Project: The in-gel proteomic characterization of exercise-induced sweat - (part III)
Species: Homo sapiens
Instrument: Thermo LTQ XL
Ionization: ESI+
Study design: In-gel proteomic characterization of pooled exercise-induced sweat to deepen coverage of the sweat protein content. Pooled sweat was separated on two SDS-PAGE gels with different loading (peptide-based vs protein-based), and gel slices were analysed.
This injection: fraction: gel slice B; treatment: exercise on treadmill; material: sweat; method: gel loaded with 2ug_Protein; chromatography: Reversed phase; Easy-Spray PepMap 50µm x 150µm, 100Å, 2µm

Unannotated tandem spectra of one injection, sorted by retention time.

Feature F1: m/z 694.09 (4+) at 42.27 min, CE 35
Dominant: 931.56	922.23	852.73	829.12	818.45	764.73	708.15	684.59	680.37	676.44	675.58	651.57	615.13	609.36
Intermediate: 1160.58	932.51	913.65	713.52	681.05	666.50	623.64	530.17

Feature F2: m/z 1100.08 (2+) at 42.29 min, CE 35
Dominant: 1868.82	1781.84	1470.85	1373.75	1260.61	1159.52	1084.76	1082.21	1081.24	1078.35	1077.26	1067.51	1066.82	1040.62	999.04	826.52	729.49	418.27
Intermediate: 1586.93	1470.25	1452.85	828.48

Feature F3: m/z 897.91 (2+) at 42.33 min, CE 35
Dominant: 1000.41	880.24	777.43	690.40
Intermediate: 1348.53	1330.53	1105.39	1087.46	1018.39	1003.63	982.41	887.21	872.58	869.36	774.31	633.44	447.29
Minor: 1162.50	1144.54	1069.46	871.31	759.48

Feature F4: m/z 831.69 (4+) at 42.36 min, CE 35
Dominant: 1284.05	1108.80	1069.25	1058.79	1058.01	1002.28	1001.57	818.72	816.58	814.28	798.32	780.43	773.08	760.63	759.69	758.50	605.62	596.61
Intermediate: 947.90	944.05	932.63	817.85

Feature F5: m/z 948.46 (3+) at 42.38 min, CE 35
Dominant: 1307.07	871.91
Intermediate: 1307.87	1180.97	1180.28	1122.99
Minor: 1258.41	1229.94	1123.74	1074.20	1073.38	1014.61	931.34	930.51	926.51	904.65	877.84	872.89	871.22	866.24	793.79	783.42

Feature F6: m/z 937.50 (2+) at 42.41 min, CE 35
Dominant: 1296.86	1188.75	1170.62	988.57	919.56	915.11	908.45	886.58	686.44
Intermediate: 1188.07	1086.87	985.60	970.59	921.50	920.57	918.40	905.79	903.80	836.56	785.68	676.55	578.11

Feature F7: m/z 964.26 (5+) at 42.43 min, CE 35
Dominant: 1204.09	946.44	903.31
Intermediate: 1308.73	1176.28	1171.53	1152.18	1147.64	1135.96	947.91	945.51	943.43	942.72	942.01	941.20	936.60	924.23	911.32	904.71	746.58	603.89
Minor: 954.76

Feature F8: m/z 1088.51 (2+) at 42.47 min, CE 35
Dominant: 1648.75	1457.72	1456.66	1247.50	1227.89	1227.03	1139.67	1071.24	1070.52	1056.84	1028.71	1027.58	1026.65	987.63	931.00	929.75	911.69	816.49	701.44	630.41	551.27	529.32

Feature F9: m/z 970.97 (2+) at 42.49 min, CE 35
Dominant: 1548.76	1420.62	1312.65	1178.84	1149.65	1120.57	1063.53	991.57	953.71	952.53	950.48	948.47	904.90	896.66	895.91	891.07	878.43	848.40	840.03	839.38	821.37	774.66

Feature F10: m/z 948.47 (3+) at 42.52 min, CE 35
Dominant: 1307.41	871.87
Intermediate: 1306.71	1180.46
Minor: 1258.46	1181.30	1123.47	1122.59	1074.35	1073.40	931.61	930.66	926.62	895.62	877.73	874.02	873.03	865.89	670.24	600.32

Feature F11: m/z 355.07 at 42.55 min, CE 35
Dominant: 266.96
Intermediate: 284.97
Minor: 339.14	338.35	337.06	336.31	298.20	284.17	269.03

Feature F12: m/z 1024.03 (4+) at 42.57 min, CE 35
Dominant: 1657.79	1525.97	1283.18	1280.81	1279.77	1277.86	1276.81	1275.98	1245.29	1226.75	1175.00	1010.75	1007.28	1006.44	1005.52	973.78	922.29	907.76	854.25	835.11	753.52	570.54
